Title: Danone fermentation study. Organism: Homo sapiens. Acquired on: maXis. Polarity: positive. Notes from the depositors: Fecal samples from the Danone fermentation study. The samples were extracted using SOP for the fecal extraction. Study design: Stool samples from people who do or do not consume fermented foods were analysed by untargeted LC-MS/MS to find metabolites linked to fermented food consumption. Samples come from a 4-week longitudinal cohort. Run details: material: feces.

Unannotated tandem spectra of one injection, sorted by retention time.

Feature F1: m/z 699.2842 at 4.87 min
Ion m/z	INTENSITY %
99.044	4
231.037	4
245.964	4
271.219	6
283.128	4
328.145	5
337.099	4
343.183	4
343.229	5
365.244	4
389.266	5
405.219	5
415.298	5
429.182	5
443.213	4
457.130	5
474.208	4
490.165	5
503.247	19
504.243	15
531.234	7
562.130	4
562.261	19
563.216	7
563.266	23
564.263	15
565.271	6
581.397	5
626.290	5
637.277	5
677.248	4
695.341	5
696.812	5
697.360	12
697.419	9
699.288	100

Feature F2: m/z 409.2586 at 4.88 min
Ion m/z	INTENSITY %
89.059	14
93.067	5
133.102	5
135.117	9
139.113	6
140.044	9
147.111	6
153.052	13
203.144	6
224.140	18
225.092	9
227.171	6
229.155	5
244.180	7
247.794	5
249.145	5
253.131	13
261.143	6
270.142	7
281.170	8
294.286	6
321.172	31
321.235	14
322.175	10
339.113	6
344.183	5
346.188	5
362.105	6
365.223	7
387.710	6
391.250	9
391.289	5
407.189	9
407.239	23
407.342	7
409.257	100

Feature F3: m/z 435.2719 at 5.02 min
Ion m/z	INTENSITY %
145.098	2
333.240	2
358.239	2
373.240	2
375.246	2
397.309	2
415.309	2
433.254	35
435.270	100

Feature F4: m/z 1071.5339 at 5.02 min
Ion m/z	INTENSITY %
97.034	6
125.017	6
143.083	10
147.067	6
155.070	15
156.093	8
159.063	5
191.089	17
196.141	7
205.099	15
209.098	7
235.119	5
251.072	7
278.133	9
373.151	7
388.127	7
399.204	8
435.088	6
437.186	19
438.151	6
650.253	8
655.198	9
656.732	7
702.450	11
724.394	7
760.294	6
815.481	6
879.852	7
938.411	6
942.326	6
1037.045	8
1059.792	7
1067.992	6
1069.227	6
1069.521	8
1071.536	100

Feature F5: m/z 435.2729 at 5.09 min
Ion m/z	INTENSITY %
110.035	1
119.086	2
173.135	1
218.086	1
219.144	1
325.161	4
331.221	2
333.230	1
374.233	1
375.247	3
389.286	1
421.226	1
433.182	1
433.257	28
433.329	2
435.272	100

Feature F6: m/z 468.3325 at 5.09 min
Ion m/z	INTENSITY %
138.130	9
262.251	12
263.256	5
286.110	5
308.259	100
309.262	26
310.271	11
468.334	17

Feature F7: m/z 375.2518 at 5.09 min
Ion m/z	INTENSITY %
107.084	4
121.060	3
135.114	4
149.062	9
152.103	4
159.113	5
163.045	4
175.100	7
195.002	3
195.117	4
199.097	3
203.090	3
207.116	4
210.058	3
228.184	4
242.984	3
255.085	3
255.217	4
268.264	3
272.150	3
287.049	3
293.212	3
297.229	4
315.171	3
315.233	10
317.166	3
320.265	3
330.673	6
332.031	3
337.255	4
339.256	4
355.265	10
357.222	3
373.159	15
373.300	4
375.249	100

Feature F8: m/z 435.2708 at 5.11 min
Ion m/z	INTENSITY %
323.177	4
325.166	8
331.222	12
333.248	4
357.245	5
433.256	100
435.273	99

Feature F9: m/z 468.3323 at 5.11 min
Ion m/z	INTENSITY %
262.251	4
308.259	100
309.264	22
468.334	15

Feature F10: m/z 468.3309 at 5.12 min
Ion m/z	INTENSITY %
262.252	12
308.215	5
308.259	100
309.263	30
468.335	28

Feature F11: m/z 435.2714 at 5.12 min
Ion m/z	INTENSITY %
332.233	3
333.248	3
357.246	3
433.137	3
433.257	78
435.272	100

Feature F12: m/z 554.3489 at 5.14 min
Ion m/z	INTENSITY %
95.087	12
97.100	9
111.120	15
149.095	10
152.086	9
178.090	11
179.108	12
192.039	10
193.120	16
205.067	9
205.155	10
227.123	19
229.104	10
236.085	11
245.139	13
247.108	10
277.131	9
287.124	9
296.087	9
297.155	9
303.088	10
309.261	10
336.230	9
344.184	10
357.188	12
378.233	12
419.290	9
421.147	9
456.415	14
470.251	16
509.384	9
519.354	15
536.331	11
551.296	24
551.342	21
554.348	100

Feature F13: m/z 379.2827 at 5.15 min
Ion m/z	INTENSITY %
75.042	2
81.032	2
100.049	3
131.074	2
138.062	4
146.978	2
155.071	7
175.114	2
176.154	2
199.039	4
205.089	5
205.200	2
223.159	3
246.072	2
250.261	4
289.109	2
291.109	3
291.250	2
315.032	3
317.244	4
318.245	2
319.205	4
321.163	3
333.186	2
343.026	2
350.238	2
361.113	3
371.262	3
375.683	2
377.068	4
377.164	2
377.252	9
379.282	100

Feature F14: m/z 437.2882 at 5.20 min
Ion m/z	INTENSITY %
201.082	5
263.998	7
274.152	4
299.261	8
435.272	100
437.287	76

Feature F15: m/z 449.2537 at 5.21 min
Ion m/z	INTENSITY %
119.052	5
123.045	6
137.056	6
163.059	5
163.148	5
174.101	10
182.058	5
195.053	5
205.036	5
221.078	10
231.036	8
264.132	9
279.110	5
286.267	7
293.124	5
305.143	6
306.164	8
337.167	19
337.194	9
361.161	18
362.164	10
363.180	17
372.252	9
389.191	5
391.224	5
406.218	7
406.776	6
407.040	6
429.283	7
430.306	5
431.240	9
433.395	7
446.062	6
447.258	10
447.328	6
449.250	100

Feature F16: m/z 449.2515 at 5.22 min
Ion m/z	INTENSITY %
82.074	2
85.101	2
117.962	2
123.042	4
123.090	3
125.029	3
126.081	3
132.984	2
151.081	2
181.086	2
182.050	3
185.135	2
208.067	8
221.078	13
229.208	3
235.101	2
245.186	2
256.260	2
259.127	5
264.105	2
264.136	13
275.203	3
284.265	2
293.134	6
319.150	6
323.157	3
337.160	3
357.277	7
361.161	45
362.164	8
363.105	3
363.176	4
371.213	3
376.287	2
447.280	5
449.252	100

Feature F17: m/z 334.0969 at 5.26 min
Ion m/z	INTENSITY %
105.034	14
149.060	100
150.063	16
215.023	5
334.098	28

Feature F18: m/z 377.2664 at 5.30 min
Ion m/z	INTENSITY %
107.086	3
149.060	47
150.068	3
197.083	2
211.058	2
297.254	2
337.099	2
339.267	2
342.279	2
357.279	8
359.260	3
359.296	3
360.190	2
377.267	100

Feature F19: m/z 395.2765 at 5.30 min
Ion m/z	INTENSITY %
80.949	6
99.080	8
117.067	4
119.071	4
121.068	4
127.038	6
151.118	6
178.999	4
193.120	6
194.113	5
307.187	100
308.189	27
317.246	7
337.102	17
347.155	4
359.284	4
377.272	5
378.277	6
391.233	4
393.216	4
393.241	5
395.277	34

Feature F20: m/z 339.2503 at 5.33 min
Ion m/z	INTENSITY %
337.104	100
339.251	11

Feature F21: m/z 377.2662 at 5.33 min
Ion m/z	INTENSITY %
97.066	2
99.043	2
105.034	2
109.063	4
127.037	2
127.073	3
133.105	2
135.117	2
148.104	2
149.061	11
151.067	2
163.072	2
177.127	2
179.103	2
185.081	2
191.072	2
207.099	2
249.056	2
257.222	2
259.210	2
260.141	2
267.137	2
285.103	2
317.243	2
337.108	2
339.266	3
351.224	2
353.035	3
353.167	2
357.270	3
359.252	2
360.260	4
361.229	2
362.247	2
369.156	2
377.267	100

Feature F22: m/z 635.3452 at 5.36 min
Ion m/z	INTENSITY %
80.949	5
133.106	5
155.066	6
163.088	6
186.113	6
191.099	5
193.119	5
226.956	7
249.111	8
250.110	8
256.153	6
274.224	6
319.227	21
321.099	6
323.194	6
333.201	7
337.108	100
337.196	6
338.109	32
339.118	9
359.116	8
365.112	9
419.169	6
435.275	6
436.235	7
445.320	6
457.275	9
473.255	6
504.423	5
534.399	5
562.297	10
591.949	8
615.201	5
633.334	11
633.445	7
635.351	15

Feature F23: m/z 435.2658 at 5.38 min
Ion m/z	INTENSITY %
85.104	2
89.061	2
123.114	2
134.099	3
137.056	2
137.099	2
207.137	2
210.895	2
219.135	2
220.135	2
236.177	3
247.158	3
253.192	3
261.186	3
263.129	2
299.168	3
301.210	2
306.272	2
310.206	2
318.159	2
321.206	2
333.202	2
333.242	4
374.244	2
375.247	2
379.179	3
382.304	2
391.279	2
411.079	4
417.319	3
431.072	2
432.283	3
432.976	3
433.211	5
433.257	13
435.272	100

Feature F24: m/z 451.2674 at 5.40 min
Ion m/z	INTENSITY %
123.039	4
125.060	4
136.055	5
182.055	12
195.062	19
196.068	5
209.124	3
228.914	2
234.234	2
237.105	2
238.119	2
252.128	4
261.149	3
265.145	4
295.153	4
308.159	4
309.132	4
311.090	3
321.125	3
321.172	6
339.177	9
340.184	3
349.184	3
350.308	4
363.176	35
364.174	8
377.197	2
415.308	2
430.379	4
431.200	3
433.262	2
435.337	2
444.260	2
449.238	5
449.297	2
451.266	100

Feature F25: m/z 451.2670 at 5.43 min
Ion m/z	INTENSITY %
113.099	1
122.034	1
125.021	2
139.023	1
165.053	5
182.055	9
183.058	2
193.120	1
195.061	7
196.072	2
224.098	2
251.125	1
265.138	1
266.148	6
267.159	1
268.157	1
285.146	2
295.158	4
307.148	1
321.162	1
335.184	1
339.156	1
350.298	1
363.129	1
363.177	22
364.169	3
365.184	2
389.241	1
433.259	2
449.191	1
449.254	2
451.266	100

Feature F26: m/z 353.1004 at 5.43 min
Ion m/z	INTENSITY %
80.025	6
83.084	4
95.090	6
107.049	9
110.940	4
116.063	4
121.109	6
139.055	5
143.009	5
161.130	4
163.075	4
168.071	5
210.125	4
216.051	4
216.975	5
233.079	100
235.168	6
253.177	6
261.100	4
261.221	5
265.200	4
295.156	4
296.253	4
351.225	16
351.298	5
353.102	54

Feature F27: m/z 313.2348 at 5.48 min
Ion m/z	INTENSITY %
99.081	5
105.035	9
135.118	4
149.060	100
167.141	4
178.957	6
189.112	5
212.979	5
275.203	7
279.239	5
293.210	50
294.212	20
295.224	11
311.247	5
313.237	70

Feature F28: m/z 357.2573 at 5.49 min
Ion m/z	INTENSITY %
79.053	5
105.066	4
125.094	3
137.083	3
142.156	3
145.038	3
150.105	3
159.011	2
163.076	9
165.108	6
175.114	3
179.044	6
194.170	2
199.147	4
208.082	3
221.154	8
223.076	5
235.131	3
244.154	3
254.980	3
256.140	3
267.101	4
277.284	4
287.886	4
302.107	3
303.964	2
306.236	2
308.114	4
311.212	3
329.237	3
339.297	4
340.287	5
340.327	3
355.275	11
355.314	3
357.260	100

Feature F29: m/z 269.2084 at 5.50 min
Ion m/z	INTENSITY %
113.098	4
125.095	4
132.069	5
154.098	5
159.072	7
176.094	4
235.211	6
240.205	4
245.975	7
249.766	8
251.198	8
267.240	6
269.210	100

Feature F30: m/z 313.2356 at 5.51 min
Ion m/z	INTENSITY %
105.032	12
141.127	7
149.059	100
150.064	12
155.155	5
175.099	8
253.138	6
279.229	9
295.229	4
311.256	7
313.234	93

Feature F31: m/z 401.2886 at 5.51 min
Ion m/z	INTENSITY %
82.025	4
101.059	3
120.062	5
133.102	9
134.099	3
137.086	6
153.039	4
180.044	3
185.125	4
197.000	3
206.090	3
207.115	3
212.172	3
237.187	4
240.130	5
247.024	4
249.011	3
277.074	3
281.222	4
295.183	3
314.185	3
315.187	3
316.863	3
341.216	5
353.222	4
355.225	4
370.199	5
375.830	3
377.662	6
381.302	3
399.222	6
399.310	9
401.287	100

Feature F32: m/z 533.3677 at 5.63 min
Ion m/z	INTENSITY %
135.083	2
136.938	3
140.069	6
149.058	7
163.107	2
165.088	3
177.109	3
178.085	2
178.962	2
203.106	2
219.177	2
229.193	2
243.116	2
251.858	2
257.173	2
265.130	2
293.214	3
295.228	4
295.679	2
311.248	3
314.253	2
351.151	4
395.261	2
419.280	3
447.232	2
462.253	2
473.254	2
497.387	3
499.089	2
530.341	3
530.399	2
530.896	2
531.268	3
531.307	7
531.353	11
533.368	100

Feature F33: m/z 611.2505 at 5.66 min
Ion m/z	INTENSITY %
83.050	4
99.082	5
115.074	5
225.129	4
234.149	5
235.049	5
259.216	4
271.142	5
337.105	4
338.106	4
369.186	5
391.200	5
406.219	5
407.229	9
448.378	6
451.217	6
457.163	4
465.193	6
479.203	13
480.210	6
509.256	5
520.268	4
524.277	5
538.385	5
540.275	9
547.296	4
549.260	4
552.239	13
553.235	6
554.246	6
565.138	4
565.260	10
567.263	8
568.272	4
609.295	14
611.251	100

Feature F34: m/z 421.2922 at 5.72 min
Ion m/z	INTENSITY %
180.982	2
330.257	2
400.114	2
418.264	2
419.200	2
419.276	37
419.337	2
421.293	100

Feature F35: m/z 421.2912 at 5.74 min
Ion m/z	INTENSITY %
83.009	1
87.045	2
95.049	2
141.023	2
144.091	2
147.115	2
159.073	1
165.093	2
169.098	1
175.118	2
177.114	1
178.079	2
223.143	1
283.152	2
305.142	2
314.177	2
315.212	1
317.179	1
322.175	1
323.216	1
333.236	2
337.112	1
354.205	1
360.249	3
367.181	1
374.694	2
385.874	2
392.192	2
401.889	2
402.348	1
404.277	1
405.266	1
405.357	1
419.209	2
419.274	13
421.290	100

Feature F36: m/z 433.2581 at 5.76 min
Ion m/z	INTENSITY %
125.065	2
165.092	4
182.053	2
209.192	2
221.081	4
226.943	2
245.154	2
248.212	2
250.118	3
251.184	2
253.129	2
263.127	2
264.134	2
280.266	2
295.158	3
304.158	4
306.153	2
317.185	2
326.271	2
331.229	5
333.162	2
345.163	18
346.174	4
347.180	3
355.261	3
373.231	5
377.031	2
397.313	2
413.295	3
415.201	2
415.247	3
415.328	6
416.248	4
431.237	5
431.330	4
433.255	100

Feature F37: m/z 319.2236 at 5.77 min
Ion m/z	INTENSITY %
81.034	10
85.027	7
108.053	6
115.058	8
118.922	4
133.109	5
141.091	4
150.062	7
151.067	4
155.044	5
159.114	5
166.159	5
175.103	6
199.150	9
204.077	9
256.166	11
281.196	6
281.239	10
285.118	10
290.117	6
297.978	4
301.204	8
301.230	4
301.338	6
302.216	9
303.677	5
317.174	12
317.218	8
317.247	5
317.290	9
319.226	100

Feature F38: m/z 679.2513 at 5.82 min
Ion m/z	INTENSITY %
337.105	100
338.105	16
339.114	4
365.137	79
366.138	17
676.428	5
677.421	4

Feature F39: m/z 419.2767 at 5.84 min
Ion m/z	INTENSITY %
93.070	1
133.099	1
145.063	1
149.027	1
149.059	2
152.994	1
154.087	1
154.175	1
256.224	1
267.124	1
315.228	1
317.246	1
321.217	1
359.254	1
360.260	1
365.184	1
380.117	1
383.328	1
389.366	1
401.080	1
401.180	1
401.342	1
416.108	1
416.257	1
417.185	1
417.258	13
417.307	2
419.277	100

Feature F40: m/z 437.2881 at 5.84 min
Ion m/z	INTENSITY %
90.973	4
98.983	4
125.062	5
152.105	5
159.995	4
169.046	31
177.137	6
199.148	5
231.137	4
234.119	5
238.126	4
266.275	11
267.162	6
268.169	13
297.169	20
309.161	6
317.248	6
334.252	4
345.172	6
346.173	4
347.175	6
348.193	9
349.198	98
350.175	7
350.206	17
351.197	9
377.190	7
383.219	4
391.188	5
400.071	4
417.271	7
419.274	35
420.286	25
435.261	14
435.311	6
437.290	100
